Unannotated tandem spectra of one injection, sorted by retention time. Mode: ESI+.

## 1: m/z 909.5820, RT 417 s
m/z	rel. int. %
87.046	9
135.116	3
140.068	5
197.048	4
216.123	4
252.180	3
261.170	4
276.025	4
296.091	4
309.218	3
317.065	4
361.131	3
368.020	3
379.266	3
457.181	3
507.021	4
507.078	4
521.284	4
549.993	4
566.930	4
568.854	5
662.167	4
676.314	4
697.291	3
783.470	3
805.548	3
814.191	5
849.698	3
863.541	4
863.597	8
864.574	6
892.347	4
893.587	6
905.671	8
906.642	11
909.581	100

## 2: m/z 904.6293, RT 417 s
m/z	rel. int. %
87.045	100
88.046	12
136.910	19
138.053	14
140.072	19
200.950	12
203.084	16
240.883	11
261.156	19
264.273	12
282.912	14
311.322	13
313.211	16
318.309	14
385.014	14
389.260	14
392.100	12
439.298	14
456.560	13
462.967	13
465.240	17
466.292	12
474.970	12
544.044	16
610.874	15
617.357	17
733.950	14
759.107	21
776.496	12
792.883	18
820.303	14
839.072	14
863.555	29
864.579	23
902.504	14
904.626	70

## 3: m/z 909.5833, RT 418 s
m/z	rel. int. %
87.048	7
87.102	5
129.981	4
176.987	5
181.130	4
198.882	6
204.134	7
214.912	4
219.107	5
262.080	4
265.884	4
311.914	5
324.023	4
365.132	4
401.120	5
421.959	5
438.274	4
484.946	4
496.095	5
502.201	4
610.306	6
692.475	4
755.041	4
759.160	7
759.515	4
763.505	4
767.424	5
768.055	4
805.523	6
807.163	4
814.894	5
863.585	12
905.631	12
906.637	9
907.904	4
909.584	100

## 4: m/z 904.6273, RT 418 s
m/z	rel. int. %
87.045	83
99.043	18
106.964	18
137.058	20
139.150	27
142.947	20
147.020	23
203.139	36
258.103	24
283.041	17
324.928	17
356.987	17
362.250	18
414.982	17
454.805	20
458.160	20
477.250	17
491.299	19
531.838	22
553.097	20
557.282	22
564.036	23
573.277	21
575.335	22
581.114	16
590.835	17
609.128	25
615.418	17
632.406	17
720.940	29
732.112	17
767.143	23
821.552	36
863.595	24
884.076	18
904.621	100

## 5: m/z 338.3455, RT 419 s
m/z	rel. int. %
80.942	10
90.971	14
93.068	11
95.086	16
100.076	17
109.103	22
124.087	15
125.133	19
126.095	9
135.004	18
135.118	18
138.134	13
156.087	16
156.144	15
163.149	12
183.062	12
198.067	13
199.177	13
203.127	13
261.258	12
266.086	19
278.218	13
282.280	14
303.315	13
314.945	11
336.194	12
336.256	12
336.291	10
336.841	14
338.349	100

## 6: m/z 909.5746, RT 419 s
m/z	rel. int. %
128.955	6
181.092	7
203.130	5
226.012	5
247.057	6
271.028	9
297.229	7
317.025	4
317.068	5
328.127	5
379.946	6
411.208	5
431.363	7
468.889	6
468.980	6
473.265	5
480.376	5
518.875	4
559.257	6
609.818	4
630.635	5
647.823	5
670.357	6
720.177	6
745.922	5
753.053	6
761.418	4
764.527	8
775.527	4
810.674	6
863.525	9
863.583	9
905.643	5
906.636	9
907.634	6
909.586	100

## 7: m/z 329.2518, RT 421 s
m/z	rel. int. %
82.068	8
89.057	11
93.068	14
109.081	8
109.101	18
117.069	14
128.066	13
131.084	21
132.084	7
141.084	9
143.086	10
145.102	8
149.062	13
149.129	12
157.019	10
159.117	13
163.149	10
175.150	10
181.104	7
187.148	12
191.179	8
194.130	8
201.164	12
203.112	7
207.091	9
207.116	7
211.148	11
229.161	7
229.193	7
231.141	8
243.180	12
264.208	8
293.233	8
311.241	16
315.127	7
329.249	100

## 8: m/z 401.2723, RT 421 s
m/z	rel. int. %
120.082	8
124.949	6
129.055	8
137.096	7
184.001	4
190.077	5
195.997	7
199.149	8
200.080	6
217.165	5
258.109	6
263.174	6
361.190	6
370.301	10
383.342	5
399.181	7
399.249	8
399.324	16
401.271	100

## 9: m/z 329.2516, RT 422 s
m/z	rel. int. %
79.053	9
91.056	10
93.064	10
95.089	11
97.103	7
105.076	8
121.101	9
127.150	7
133.099	11
141.076	7
145.104	11
147.082	7
147.119	17
149.064	17
157.102	15
159.119	9
161.143	10
163.145	12
170.153	7
173.095	7
173.131	19
175.145	9
185.136	7
193.143	8
197.083	7
201.173	11
207.147	12
223.147	7
239.243	9
241.163	8
245.155	15
247.171	12
261.189	8
312.245	12
318.743	8
329.248	100

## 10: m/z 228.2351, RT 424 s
m/z	rel. int. %
85.081	5
90.976	19
111.081	6
113.049	8
117.027	7
162.103	4
181.950	5
189.127	5
197.091	4
210.230	4
219.084	8
228.235	100

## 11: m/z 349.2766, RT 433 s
m/z	rel. int. %
77.038	10
79.053	8
90.974	6
99.045	7
143.149	10
151.101	13
171.066	8
184.073	7
189.173	8
193.171	11
203.029	6
231.178	9
234.027	6
248.159	14
251.207	8
286.105	5
289.107	5
305.294	9
349.277	100

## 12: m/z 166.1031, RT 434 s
m/z	rel. int. %
84.958	4
85.042	6
120.082	4
124.089	77
125.077	4
125.091	6
141.035	8
149.065	6
149.093	4
166.100	100

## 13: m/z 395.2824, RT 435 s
m/z	rel. int. %
84.083	7
121.054	7
121.103	12
122.023	6
132.091	7
149.136	10
178.122	6
190.159	5
195.126	5
208.889	5
210.922	6
219.211	8
243.219	9
251.192	5
253.218	5
270.970	8
281.164	8
325.217	9
327.221	5
335.227	6
335.255	14
337.112	10
339.116	7
350.107	7
353.841	7
375.248	5
378.165	6
380.327	6
381.292	7
393.191	5
393.236	15
393.264	17
393.298	5
393.346	11
395.282	100

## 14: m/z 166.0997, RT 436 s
m/z	rel. int. %
83.059	8
84.961	6
107.064	12
120.084	6
121.078	5
122.089	5
124.087	71
148.090	9
149.073	4
151.002	4
166.100	100

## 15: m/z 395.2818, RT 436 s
m/z	rel. int. %
113.126	10
132.988	8
133.089	9
187.153	7
235.137	5
237.246	6
239.143	11
240.044	6
264.271	7
273.245	6
277.168	5
291.145	7
321.208	6
325.112	6
335.010	6
335.165	6
337.109	21
357.147	6
377.332	18
378.341	10
379.323	8
393.288	5
395.280	100

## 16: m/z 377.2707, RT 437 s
m/z	rel. int. %
113.061	8
137.133	5
158.963	6
164.928	4
179.091	5
203.025	7
212.081	4
213.956	4
242.852	5
242.943	9
255.261	5
265.939	4
274.185	4
283.919	6
289.152	5
291.902	6
292.959	4
317.183	4
317.257	8
319.204	4
336.264	8
338.158	7
347.217	5
348.167	7
359.246	4
361.293	6
375.225	6
375.253	6
375.285	11
377.272	100

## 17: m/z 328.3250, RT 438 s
m/z	rel. int. %
81.068	4
145.006	3
149.058	6
170.204	4
184.078	4
207.116	4
211.040	4
226.061	4
227.182	3
262.862	5
266.986	3
277.214	3
282.141	3
286.178	5
289.155	3
290.294	2
310.172	5
310.319	13
311.173	7
311.294	2
313.232	3
326.166	3
326.218	3
326.279	3
328.325	100

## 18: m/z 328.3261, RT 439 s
m/z	rel. int. %
94.026	3
123.035	4
123.116	4
124.087	4
147.017	7
169.200	6
207.118	8
211.042	5
242.136	6
243.035	3
251.929	8
286.263	4
309.155	4
310.309	3
326.297	7
326.384	3
328.326	100

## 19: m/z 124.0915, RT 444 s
m/z	rel. int. %
80.049	1
83.061	4
107.061	1
116.965	1
124.088	100

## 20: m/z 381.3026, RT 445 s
m/z	rel. int. %
87.046	6
99.118	8
128.952	6
139.076	9
149.026	6
175.035	5
184.957	4
207.919	4
216.058	7
228.936	4
254.286	4
299.300	9
322.975	5
324.325	4
361.200	4
363.304	9
364.384	4
379.252	4
381.302	100

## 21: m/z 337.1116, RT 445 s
m/z	rel. int. %
85.103	2
89.061	2
123.082	2
139.066	2
139.161	2
157.084	1
161.020	2
181.089	4
186.879	2
211.245	2
217.082	2
235.118	2
246.874	2
265.269	1
267.023	2
282.120	1
334.758	1
335.264	3
337.109	100

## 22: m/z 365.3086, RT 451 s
m/z	rel. int. %
90.965	4
128.953	3
141.069	4
179.182	5
184.084	9
200.951	3
205.083	4
223.096	3
233.077	3
235.095	3
239.149	4
251.091	4
309.139	4
363.183	3
365.309	100

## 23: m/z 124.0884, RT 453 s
m/z	rel. int. %
80.051	1
83.063	1
84.046	1
88.024	1
96.044	1
107.063	1
115.965	1
116.972	1
124.088	100

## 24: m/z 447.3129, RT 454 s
m/z	rel. int. %
116.069	5
123.082	6
125.028	5
155.009	6
163.116	5
165.092	5
192.017	5
194.982	4
195.975	7
218.929	4
239.130	7
248.131	3
249.187	4
251.171	5
267.142	5
277.087	3
292.931	5
297.130	5
305.145	4
347.255	4
362.199	6
387.170	4
399.179	4
408.172	3
420.399	4
431.280	4
444.328	4
444.379	5
445.247	12
445.341	5
445.365	5
447.312	100

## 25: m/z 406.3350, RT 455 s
m/z	rel. int. %
89.053	8
141.094	6
155.005	6
179.103	5
184.073	7
202.058	6
228.047	8
229.135	4
241.119	5
253.150	4
264.275	7
265.101	4
269.070	6
273.151	8
305.194	7
306.143	6
309.182	5
322.975	4
335.206	7
337.115	4
339.225	6
358.241	5
359.101	7
360.285	7
360.326	9
361.328	14
366.872	5
369.213	7
397.985	4
404.281	4
406.337	100

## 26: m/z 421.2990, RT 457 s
m/z	rel. int. %
83.088	4
147.999	6
151.098	8
168.018	9
169.055	5
193.081	7
195.127	5
210.063	5
226.958	4
265.191	5
279.116	5
293.036	8
296.164	9
321.149	6
332.177	8
336.147	4
337.131	5
405.010	7
415.425	6
419.278	6
421.299	100

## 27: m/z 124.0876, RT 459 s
m/z	rel. int. %
83.062	1
107.062	1
116.969	1
124.089	100

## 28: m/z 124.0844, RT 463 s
m/z	rel. int. %
83.058	1
84.047	1
107.037	1
124.088	100

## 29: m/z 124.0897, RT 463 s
m/z	rel. int. %
82.067	1
84.044	1
99.949	1
101.949	1
105.072	1
115.963	1
124.089	100

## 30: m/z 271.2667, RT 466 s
m/z	rel. int. %
147.083	65
150.098	44
227.123	63
228.230	49
230.146	100
231.139	93
253.215	51

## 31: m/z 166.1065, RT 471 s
m/z	rel. int. %
82.025	5
108.088	8
123.093	4
124.089	100
125.079	14
149.047	5
149.082	5
151.017	13

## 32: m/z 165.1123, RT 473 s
m/z	rel. int. %
83.061	12
124.089	100
125.076	11
126.073	5
148.088	12
150.059	6
165.116	38

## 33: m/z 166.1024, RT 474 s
m/z	rel. int. %
81.042	2
82.024	4
82.946	3
83.061	3
124.089	67
125.074	9
125.088	9
126.064	5
136.105	5
148.091	10
166.101	100

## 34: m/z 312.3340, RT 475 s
m/z	rel. int. %
93.074	6
96.923	4
117.074	7
119.090	8
132.040	4
149.064	13
153.032	5
165.058	6
184.892	6
197.092	9
218.803	4
226.224	5
229.073	6
255.060	5
270.282	24
271.253	4
271.286	7
272.156	4
272.917	5
275.962	5
283.181	5
310.319	7
312.332	100

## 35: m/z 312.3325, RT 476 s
m/z	rel. int. %
88.078	7
89.082	4
149.061	13
151.065	3
158.973	2
172.071	4
184.011	2
209.016	2
231.739	2
242.853	2
255.125	5
269.166	2
270.277	9
271.170	2
272.885	2
283.082	3
289.254	2
310.235	2
310.302	2
312.331	100

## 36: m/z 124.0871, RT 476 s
m/z	rel. int. %
83.060	3
84.046	1
124.089	100

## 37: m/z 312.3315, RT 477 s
m/z	rel. int. %
88.077	3
123.043	4
168.044	3
179.060	4
181.086	5
188.076	4
188.122	3
217.213	4
242.280	3
252.086	3
269.102	3
270.282	13
271.294	3
277.224	3
288.182	2
290.075	3
309.894	2
310.322	3
312.331	100

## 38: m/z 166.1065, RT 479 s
m/z	rel. int. %
81.044	3
83.061	2
84.043	3
85.043	3
124.060	8
124.089	100
125.055	3
125.074	13
126.078	6
148.090	3
149.075	5
150.067	2

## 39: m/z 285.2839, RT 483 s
m/z	rel. int. %
80.946	8
82.945	4
83.049	5
85.095	5
86.106	5
103.076	5
115.075	5
117.092	6
126.069	5
133.998	4
135.106	6
139.073	7
141.132	4
145.122	6
147.101	8
149.138	11
153.099	4
162.117	7
167.146	7
173.154	5
184.892	5
187.092	6
191.166	4
215.984	5
242.103	5
242.220	6
243.209	4
243.879	5
244.118	6
247.228	6
248.252	4
249.154	6
279.884	4
283.259	6
285.285	100

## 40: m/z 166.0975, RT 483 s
m/z	rel. int. %
81.041	4
82.027	4
108.006	4
124.089	69
125.060	3
125.075	8
125.088	10
137.110	3
148.093	8
150.057	4
164.108	4
166.099	100

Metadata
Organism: Homo sapiens
Acquired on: impact
Study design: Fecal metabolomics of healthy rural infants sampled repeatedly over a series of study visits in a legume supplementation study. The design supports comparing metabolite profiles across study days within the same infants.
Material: feces
Method: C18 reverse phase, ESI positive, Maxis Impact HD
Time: day 6
Extract: ethanol-water (9:1)
Clinical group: healthy
Project: Malawi Legume Study
